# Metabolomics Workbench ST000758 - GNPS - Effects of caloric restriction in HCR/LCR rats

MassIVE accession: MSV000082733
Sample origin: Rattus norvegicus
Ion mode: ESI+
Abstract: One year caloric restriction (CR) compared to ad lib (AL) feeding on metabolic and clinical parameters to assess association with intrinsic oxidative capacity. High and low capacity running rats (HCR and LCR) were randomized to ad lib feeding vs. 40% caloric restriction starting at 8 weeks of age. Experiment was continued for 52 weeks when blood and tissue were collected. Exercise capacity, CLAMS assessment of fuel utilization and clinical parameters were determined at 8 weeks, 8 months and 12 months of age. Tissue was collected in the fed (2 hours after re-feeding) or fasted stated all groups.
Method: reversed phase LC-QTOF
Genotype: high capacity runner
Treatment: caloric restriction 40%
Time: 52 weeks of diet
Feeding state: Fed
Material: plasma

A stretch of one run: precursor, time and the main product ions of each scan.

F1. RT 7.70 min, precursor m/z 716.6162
[243.2116 | 3 / 295.2269 | 2 / 369.3521 | 100 / 370.3541 | 4 / 371.3569 | 3 / 581.4899 | 6 / 663.5767 | 3 / 698.5482 | 2 / 716.6160 | 29]

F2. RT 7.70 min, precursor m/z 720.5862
[161.1323 | 3 / 243.2102 | 2 / 299.2005 | 3 / 317.2097 | 3 / 367.3321 | 3 / 369.3514 | 100 / 370.3539 | 5 / 575.4886 | 6 / 579.5356 | 11 / 601.5170 | 2 / 667.5433 | 21 / 685.5527 | 12 / 702.5673 | 4 / 703.5733 | 2 / 720.5789 | 62]

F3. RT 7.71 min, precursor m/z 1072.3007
[184.0722 | 3 / 281.0508 | 3 / 297.0861 | 1 / 341.0206 | 3 / 355.0692 | 11 / 359.0288 | 2 / 371.0997 | 13 / 429.0869 | 8 / 445.1207 | 12 / 503.1106 | 3 / 519.1290 | 1 / 577.1299 | 2 / 663.4543 | 5 / 664.4559 | 8 / 665.4637 | 3 / 681.4879 | 2 / 682.4965 | 1 / 813.6761 | 3 / 813.7012 | 1 / 1021.2189 | 2 / 1037.2645 | 13 / 1072.3038 | 100]

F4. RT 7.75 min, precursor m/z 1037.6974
[217.1617 | 4 / 219.1753 | 7 / 346.1685 | 1 / 381.2435 | 5 / 616.2872 | 3 / 672.3647 | 4 / 722.3470 | 3 / 722.3797 | 1 / 728.4274 | 10 / 778.3999 | 3 / 834.4715 | 11 / 835.6567 | 1 / 890.5337 | 8 / 933.6265 | 10 / 946.5925 | 24 / 977.6414 | 3 / 1002.6215 | 1 / 1002.6593 | 3 / 1002.7104 | 1 / 1002.7504 | 1 / 1020.7102 | 2 / 1037.6918 | 100]

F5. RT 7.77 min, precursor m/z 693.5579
[111.1151 | 1 / 123.1232 | 2 / 135.1191 | 1 / 149.1343 | 3 / 151.1469 | 3 / 161.1289 | 3 / 175.1463 | 3 / 203.1768 | 2 / 259.2355 | 2 / 306.2031 | 2 / 307.1980 | 2 / 325.1864 | 2 / 325.2243 | 5 / 325.2538 | 3 / 367.3297 | 3 / 367.3473 | 2 / 369.3496 | 43 / 369.3775 | 1 / 370.3543 | 9 / 380.3677 | 1 / 675.5356 | 5 / 693.5652 | 100]

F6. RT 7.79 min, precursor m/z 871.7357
[184.0730 | 14 / 813.6804 | 100]

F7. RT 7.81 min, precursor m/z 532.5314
[55.0221 | 2 / 89.0080 | 3 / 89.0603 | 4 / 115.0221 | 4 / 133.0846 | 2 / 143.0161 | 30 / 151.0956 | 34 / 161.0287 | 3 / 301.2155 | 2 / 329.2157 | 35 / 333.3008 | 3 / 347.2259 | 3 / 347.3130 | 4 / 515.3584 | 3 / 515.4115 | 100 / 515.4655 | 2 / 532.5280 | 83]

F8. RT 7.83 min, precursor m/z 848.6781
[184.0729 | 36 / 369.3544 | 3 / 491.3748 | 2 / 519.4480 | 2 / 531.3881 | 4 / 557.4213 | 2 / 575.4988 | 3 / 577.5109 | 8 / 761.5830 | 2 / 789.5267 | 3 / 789.5711 | 4 / 789.6060 | 2 / 790.6275 | 100 / 813.6498 | 3 / 830.6897 | 2 / 831.6073 | 6 / 845.9473 | 5]

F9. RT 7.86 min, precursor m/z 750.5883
[88.1134 | 2 / 135.1150 | 1 / 175.1478 | 1 / 193.1273 | 1 / 347.1785 | 1 / 365.1979 | 1 / 369.3513 | 27 / 381.3521 | 5 / 383.3677 | 7 / 395.3687 | 2 / 453.3287 | 7 / 477.3251 | 9 / 479.3695 | 1 / 575.5031 | 12 / 589.5111 | 1 / 608.5732 | 2 / 609.5668 | 9 / 697.5185 | 1 / 715.5696 | 3 / 733.5560 | 4 / 733.6022 | 2 / 750.5815 | 100]

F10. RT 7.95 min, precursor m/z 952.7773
[277.2149 | 5 / 313.2754 | 6 / 369.3520 | 5 / 573.4822 | 10 / 575.4985 | 16 / 577.5198 | 5 / 589.4741 | 8 / 597.4804 | 10 / 599.4926 | 7 / 601.5029 | 5 / 601.5257 | 8 / 613.4666 | 7 / 615.4976 | 7 / 623.4958 | 6 / 637.4706 | 7 / 643.4764 | 5 / 661.4859 | 7 / 892.5831 | 5 / 899.7062 | 100 / 917.6572 | 5 / 917.7122 | 87 / 935.7219 | 7]

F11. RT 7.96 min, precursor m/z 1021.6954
[219.1734 | 3 / 365.2494 | 2 / 494.2658 | 7 / 522.3312 | 2 / 550.3255 | 52 / 768.4913 | 17 / 986.6555 | 18 / 1004.6655 | 100 / 1021.6950 | 17]

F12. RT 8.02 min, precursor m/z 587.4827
[135.1197 | 6 / 147.1165 | 3 / 161.1347 | 3 / 163.1501 | 2 / 217.1890 | 3 / 219.1339 | 4 / 243.2009 | 2 / 259.2437 | 5 / 287.2776 | 5 / 313.2680 | 15 / 314.2744 | 18 / 367.3462 | 3 / 369.3507 | 58 / 370.3425 | 2 / 552.5068 | 100 / 570.4345 | 4 / 570.5120 | 9 / 587.4824 | 71]
